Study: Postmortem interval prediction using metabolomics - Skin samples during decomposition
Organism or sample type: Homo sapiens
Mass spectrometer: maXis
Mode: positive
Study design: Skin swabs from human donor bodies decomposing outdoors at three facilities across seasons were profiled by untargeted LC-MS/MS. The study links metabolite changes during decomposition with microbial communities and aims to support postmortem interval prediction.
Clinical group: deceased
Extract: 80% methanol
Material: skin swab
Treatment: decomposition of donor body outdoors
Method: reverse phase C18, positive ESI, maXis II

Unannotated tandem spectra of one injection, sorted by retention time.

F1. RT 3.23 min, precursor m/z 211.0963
87.9347,167
105.0321,426
106.0407,373
149.0334,488
149.0606,1000
150.0658,335
167.0727,249
169.1260,244
193.1266,263
211.0931,593

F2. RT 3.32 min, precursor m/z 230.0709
105.0343,1000
149.0582,217
150.0620,605
151.0615,228
160.9910,355
197.0065,312
208.0891,268
212.1046,362
215.0312,228
225.0662,261

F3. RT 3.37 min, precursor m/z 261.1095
149.0366,316
187.0972,278
203.0343,335
207.1401,316
208.1506,410
209.1008,278
225.1470,651
227.0765,538
243.1597,1000
246.1490,241

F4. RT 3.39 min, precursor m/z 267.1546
95.0616,747
105.0369,670
153.0102,747
167.1380,637
189.0917,879
215.0150,538
247.2495,582
249.1182,428
249.1739,505
250.1501,1000

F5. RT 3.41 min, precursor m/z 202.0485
143.0999,183
178.9865,173
183.1062,216
185.1501,179
198.0841,120
202.0508,1000

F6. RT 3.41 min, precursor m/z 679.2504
153.0936,48
209.1269,40
243.0769,38
337.0446,96
337.1056,362
338.1064,180
353.1678,43
365.1370,1000
366.1353,214
367.1847,45

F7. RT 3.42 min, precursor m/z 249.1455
110.0769,45
199.0351,52
213.1108,43
214.1023,52
217.0082,62
219.0012,52
220.0750,33
231.0719,40
231.1270,60
249.1451,1000

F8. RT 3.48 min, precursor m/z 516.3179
89.0604,392
131.0708,240
133.0886,1000
175.1489,290
177.1221,297
199.1327,321
211.1732,276
233.0722,616
305.1400,329
306.1127,242

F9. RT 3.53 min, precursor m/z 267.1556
127.0437,682
177.0876,879
189.1274,728
193.0462,288
215.0323,1000
225.1560,743
234.0385,864
237.0899,545
265.1072,606
265.1347,636

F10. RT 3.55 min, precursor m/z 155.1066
85.0148,134
93.0681,114
95.0874,246
96.0906,138
97.0626,106
101.0570,110
119.0869,212
127.1147,138
137.0999,114
155.1093,1000

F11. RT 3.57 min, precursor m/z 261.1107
113.0640,67
123.0783,51
173.1174,151
199.0192,38
206.9980,56
207.1156,68
217.1848,35
225.1516,182
233.0122,36
261.1134,1000

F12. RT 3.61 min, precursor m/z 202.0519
105.0367,89
107.0773,94
144.0927,98
167.1075,130
178.9905,134
187.1273,94
202.0498,1000

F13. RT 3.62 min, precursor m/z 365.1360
209.1273,17
247.0943,18
293.0604,21
311.1333,18
347.1764,20
347.2211,20
349.1421,16
363.1751,63
363.2072,25
365.1375,1000

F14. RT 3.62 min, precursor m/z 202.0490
101.8563,265
106.0426,618
127.0771,706
156.0985,456
184.1009,1000
186.0736,588

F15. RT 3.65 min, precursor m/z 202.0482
88.0362,114
115.1084,184
202.0483,1000

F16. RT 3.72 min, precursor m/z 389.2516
97.0329,59
245.1399,58
261.0233,54
291.1178,50
307.1029,52
354.2200,70
369.1290,51
373.2001,60
387.1261,69
389.2516,1000

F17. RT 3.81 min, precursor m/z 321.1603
113.1030,649
168.0872,393
175.0709,681
203.0725,702
217.0799,553
285.0262,532
303.1731,532
305.1866,468
319.1671,851
319.2169,1000

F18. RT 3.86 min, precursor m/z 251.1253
90.9763,441
129.0176,124
191.1476,435
197.1169,586
207.1006,483
247.0937,228
251.1274,1000

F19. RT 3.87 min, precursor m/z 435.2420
135.0525,193
167.1120,168
206.9950,165
223.0962,283
226.0875,207
282.9890,160
302.0710,260
399.1974,199
433.2388,162
435.2407,1000

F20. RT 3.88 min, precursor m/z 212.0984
105.0333,318
106.0404,153
135.1129,147
141.0982,95
149.0212,160
149.0583,1000
150.0543,132
167.0770,81
175.1097,103
175.1497,174

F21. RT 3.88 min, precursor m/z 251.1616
166.1192,69
179.0751,117
207.1329,74
212.9848,54
213.0688,68
229.0214,78
232.1639,54
236.1481,38
247.0918,52
251.1628,1000

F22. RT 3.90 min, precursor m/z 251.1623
97.0552,676
106.0308,888
127.1104,901
185.0765,747
191.1032,521
193.1230,1000
209.8309,254
211.0168,535
235.1278,817
235.2612,408

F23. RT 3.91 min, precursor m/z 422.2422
172.1050,789
185.0999,789
197.0080,1000
203.1482,802
243.1373,842
256.0528,816
300.1712,763
326.1321,895
369.2684,750
387.2022,868

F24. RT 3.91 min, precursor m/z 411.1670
99.0407,357
123.1188,428
150.0899,342
285.1610,316
291.1195,622
351.1261,770
351.1487,1000
352.1504,408
392.1634,301
409.2612,658

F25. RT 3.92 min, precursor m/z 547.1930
233.0534,45
233.0802,141
337.1022,1000
338.1106,181
339.1166,37

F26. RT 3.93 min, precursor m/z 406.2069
155.0550,526
211.0698,542
231.1238,770
269.1219,877
281.1824,504
293.0652,580
355.2016,763
373.2208,1000
387.1905,595
404.1876,633

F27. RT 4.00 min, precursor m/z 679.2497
337.1057,376
338.1015,89
339.1028,37
365.1342,1000
366.1356,148
367.1411,31

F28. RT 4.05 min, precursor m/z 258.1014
105.0326,447
106.0362,176
163.0758,893
164.0795,1000
197.0141,108
215.0212,304
239.1324,107
240.1336,219
249.1059,88
258.0999,605

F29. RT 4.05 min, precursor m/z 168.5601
105.0347,1000
107.0694,390
123.1203,205
151.0234,217

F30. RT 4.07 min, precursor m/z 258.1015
105.0359,361
106.0381,178
160.9878,103
163.0502,143
163.0762,528
164.0790,1000
179.0023,144
239.0919,127
239.1290,141
240.1262,283

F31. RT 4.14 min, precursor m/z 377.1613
106.0439,233
125.0720,240
215.0276,560
233.1113,233
258.1042,1000
260.0885,291
295.0949,298
307.1448,269
319.0551,294
335.1321,262

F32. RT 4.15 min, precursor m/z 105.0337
104.0709,99
104.9750,112
105.0313,1000
105.0714,104

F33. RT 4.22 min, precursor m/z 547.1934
133.0816,72
157.0745,63
177.1044,55
227.1356,85
233.0679,213
261.1049,130
275.0811,61
337.1043,1000
338.1091,228
493.2787,57

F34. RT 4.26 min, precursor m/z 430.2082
149.0602,398
203.0934,177
227.1354,220
235.1317,863
239.1297,234
294.9623,191
295.1535,1000
307.1205,189
413.1735,234
413.2280,180

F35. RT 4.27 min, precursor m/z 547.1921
99.0436,48
173.1322,46
233.0742,185
261.1143,81
301.1629,68
307.1373,45
310.1655,61
337.0245,90
337.1057,1000
338.1107,301

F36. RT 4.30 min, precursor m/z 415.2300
127.0769,404
189.1199,495
203.0983,208
227.0642,212
259.0877,303
261.1094,1000
262.1044,234
262.1218,248
391.2639,205
415.2263,756

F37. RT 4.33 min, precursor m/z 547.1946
115.9650,37
163.1156,55
233.0785,160
234.0807,46
261.1159,78
293.1409,38
293.1714,46
337.1059,1000
338.1071,221
511.3073,37

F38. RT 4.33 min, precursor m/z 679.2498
105.0667,40
335.1910,37
337.1049,455
338.1013,84
365.1369,1000
366.1400,289
367.1466,42
471.1332,40
471.1651,33
471.1899,56

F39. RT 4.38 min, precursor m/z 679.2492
114.0619,36
141.1005,48
285.0990,66
291.2047,39
316.1955,34
337.1086,499
338.0230,34
338.1150,111
365.1336,1000
366.1384,253

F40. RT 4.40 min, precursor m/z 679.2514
235.1371,43
263.1751,50
337.1013,379
338.1087,112
351.2010,109
353.2241,64
365.0720,68
365.1367,1000
366.1332,147
367.1422,59

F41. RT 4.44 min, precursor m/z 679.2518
337.0281,41
337.1035,282
338.1129,82
351.1493,37
351.2137,79
353.2261,47
365.0633,40
365.1355,1000
365.2289,43
366.1364,135

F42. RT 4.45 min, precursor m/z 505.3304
195.1226,324
201.1318,356
231.0551,356
233.0741,817
239.1488,324
245.1369,356
261.1075,1000
267.1543,379
317.1509,324
503.2259,370

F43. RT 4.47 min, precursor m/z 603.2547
129.0592,85
163.1170,108
233.0825,97
243.1320,96
259.0933,111
261.1050,471
365.1367,1000
365.1984,101
366.1423,452
367.1244,159

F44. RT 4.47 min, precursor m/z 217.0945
105.0364,702
180.0196,947
181.0133,579
199.1337,1000
201.1095,824
203.0361,526
215.0168,649

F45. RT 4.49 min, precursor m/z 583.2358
267.1576,124
343.1576,92
403.1611,195
404.1337,74
463.1956,142
523.1979,195
523.2275,164
581.3183,82
581.3705,91
583.2427,1000

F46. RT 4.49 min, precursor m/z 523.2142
261.1089,82
283.1253,107
313.0492,81
403.1558,96
463.1512,86
463.1938,130
464.1884,82
521.2910,163
521.3535,149
523.2125,1000

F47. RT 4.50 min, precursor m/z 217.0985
125.0686,221
141.0531,241
144.0797,285
159.9770,365
162.0034,317
167.1122,233
171.0861,193
177.0959,217
215.0299,450
217.0953,1000

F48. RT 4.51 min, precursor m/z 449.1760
189.1100,35
233.0778,32
241.1300,38
245.1350,75
259.1480,80
333.0911,103
334.1038,38
429.2549,57
447.2514,33
449.1759,1000

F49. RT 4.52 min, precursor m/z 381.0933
109.0876,98
149.0610,133
153.0457,102
183.1445,127
191.1503,110
233.0790,215
236.1439,126
262.0440,100
331.1915,139
381.0937,1000

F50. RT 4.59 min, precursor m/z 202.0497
174.0551,1000

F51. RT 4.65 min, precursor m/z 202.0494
97.1031,116
167.1407,67
171.0188,84
183.1049,108
185.1012,97
202.0469,1000

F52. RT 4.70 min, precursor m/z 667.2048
335.1805,58
335.2098,55
336.1795,63
337.1039,1000
338.1105,214
353.0991,891
354.0975,134
355.1010,60
527.2454,49
549.2330,54

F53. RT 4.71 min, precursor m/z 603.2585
227.1463,116
261.1092,265
275.1158,61
319.1626,71
365.1376,1000
366.1402,185
567.2704,71
571.3072,57
587.3478,62
601.2504,59

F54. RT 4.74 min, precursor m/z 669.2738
169.1011,91
227.1466,192
309.1552,39
369.1692,40
489.1945,80
549.2286,156
609.2493,213
610.2504,68
611.2516,48
669.2681,1000

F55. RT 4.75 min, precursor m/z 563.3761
227.0917,101
227.1324,217
245.1402,84
247.1496,83
261.0972,113
377.2218,97
397.2201,85
415.2298,97
561.3425,183
563.3776,1000

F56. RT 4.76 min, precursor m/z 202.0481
155.0932,52
156.0474,126
172.0717,63
179.9890,95
181.0299,106
183.1229,115
183.1516,113
184.1301,139
192.0601,158
202.0476,1000

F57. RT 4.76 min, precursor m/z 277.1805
99.9881,107
122.0251,61
159.1136,66
169.1185,99
177.1607,83
197.0188,80
219.1657,69
228.9634,59
234.1934,58
277.1781,1000

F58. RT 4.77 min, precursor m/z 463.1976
233.0618,41
237.1914,33
341.0853,31
347.0774,49
347.1116,108
348.1149,36
369.1966,32
426.3479,28
461.2329,44
463.1943,1000

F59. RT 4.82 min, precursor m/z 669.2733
193.1307,109
338.1119,143
353.1066,116
353.2227,171
489.2011,142
549.2327,308
551.2357,129
609.2608,405
610.2661,182
669.2651,1000

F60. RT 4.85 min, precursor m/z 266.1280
105.0081,727
145.0905,1000
157.0908,490
174.0848,888
191.0958,734
193.0592,497
205.0743,447
219.0566,594
238.1011,630
249.1632,790
